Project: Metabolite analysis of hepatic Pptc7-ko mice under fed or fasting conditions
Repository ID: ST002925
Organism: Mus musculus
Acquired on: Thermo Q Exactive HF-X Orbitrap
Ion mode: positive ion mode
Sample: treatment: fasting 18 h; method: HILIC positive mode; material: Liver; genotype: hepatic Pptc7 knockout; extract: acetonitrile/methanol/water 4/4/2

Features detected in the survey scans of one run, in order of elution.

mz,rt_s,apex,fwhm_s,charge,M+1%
432.383,253,5.3e5,17,-,-
129.077,253,4.3e5,40,-,-
208.918,255,4.5e5,238,-,-
774.533,255,9.9e5,50,-,-
368.352,255,5.6e5,9,1,22
892.694,255,2.5e5,18,-,-
174.185,257,2.1e6,15,1,11
166.097,257,4.2e5,38,-,-
186.185,257,2.4e5,12,-,-
123.055,259,2.1e6,159,-,-
226.082,259,4.0e5,23,-,-
366.336,259,2.6e5,11,-,-
330.264,260,3.7e5,13,-,-
112.087,260,2.2e6,158,-,-
186.222,260,5.1e5,15,1,16
328.248,261,1.1e6,10,1,20
775.536,261,5.9e5,46,-,-
342.336,262,5.1e5,11,1,24
340.321,262,2.6e5,11,-,-
170.190,263,3.9e5,16,-,-
192.149,266,4.0e5,13,-,-
217.191,270,9.2e5,15,1,13
302.232,270,2.4e5,10,-,-
164.992,271,2.5e5,57,-,-
516.299,272,1.0e6,64,1,29
228.232,272,8.3e5,13,1,17
164.057,273,7.0e5,28,-,-
228.268,274,5.1e5,10,-,-
345.257,275,3.8e5,10,-,-
182.190,276,2.9e5,15,-,-
69.045,278,5.0e5,285,-,-
131.157,278,3.6e5,11,-,-
130.255,278,3.2e5,8,-,-
130.062,278,3.0e5,8,-,-
132.166,278,2.9e5,14,-,-
107.967,279,1.7e6,129,-,-
149.018,280,6.5e5,61,-,-
505.411,280,5.8e5,12,1,28
216.142,280,3.6e5,10,-,-
792.605,281,2.4e6,11,1,60
201.160,281,3.0e5,28,-,-
202.216,283,4.5e5,53,-,-
126.895,283,3.1e5,19,-,-
200.237,284,2.3e6,10,1,14
289.248,284,2.9e5,17,-,-
165.924,285,2.7e5,20,-,-
124.897,285,2.6e5,20,-,-
300.289,287,1.1e6,16,1,21
282.279,287,8.8e5,15,1,20
270.315,289,4.7e5,14,-,-
104.107,295,1.2e6,79,-,-
175.126,295,5.9e5,13,-,-
254.105,297,2.9e6,23,-,-
286.310,297,8.0e5,14,1,19
238.180,297,3.7e5,15,-,-
276.087,298,9.9e5,23,-,-
174.149,298,6.1e5,25,-,-
172.206,298,4.3e5,13,-,-
280.263,298,2.4e5,40,-,-
242.284,298,3.9e5,14,-,-
255.109,299,3.1e5,23,-,-
798.507,305,7.9e5,140,-,-
162.058,305,6.7e5,106,-,-
227.970,305,6.1e5,41,-,-
776.510,305,4.3e5,159,-,-
155.154,305,3.6e5,18,-,-
750.520,305,3.5e5,39,1,58
401.003,305,3.0e5,28,-,-
338.341,305,2.9e5,154,-,-
316.284,306,5.7e5,15,-,-
296.974,307,3.9e5,36,-,-
258.279,308,2.2e6,14,1,17
210.087,308,2.3e5,159,-,-
190.014,309,4.1e5,32,-,-
211.996,312,1.7e6,44,-,-
214.253,312,3.8e5,16,-,-
156.138,314,4.5e5,126,-,-
305.225,315,5.5e5,13,1,21
947.576,315,2.5e5,26,-,-
168.032,315,2.4e5,23,-,-
253.023,316,2.4e5,39,-,-
298.114,318,6.8e5,23,-,-
166.072,318,2.9e5,24,-,-
320.096,318,2.4e5,26,-,-
892.694,323,1.0e6,12,1,68
176.038,324,2.6e5,89,-,-
186.222,327,7.7e5,14,1,13
152.057,329,2.7e5,37,-,-
364.284,331,5.8e5,23,1,29
777.515,333,2.5e5,40,-,-
210.133,333,2.0e6,26,-,-
104.993,338,2.8e6,61,-,-
104.107,338,1.3e6,46,1,6
84.081,338,5.7e5,58,-,-
123.941,339,1.4e6,80,-,-
79.990,339,1.4e6,117,-,-
864.662,339,3.0e5,11,-,-
202.216,343,2.9e6,15,1,13
95.061,346,2.4e5,225,-,-
164.967,348,2.8e5,177,-,-
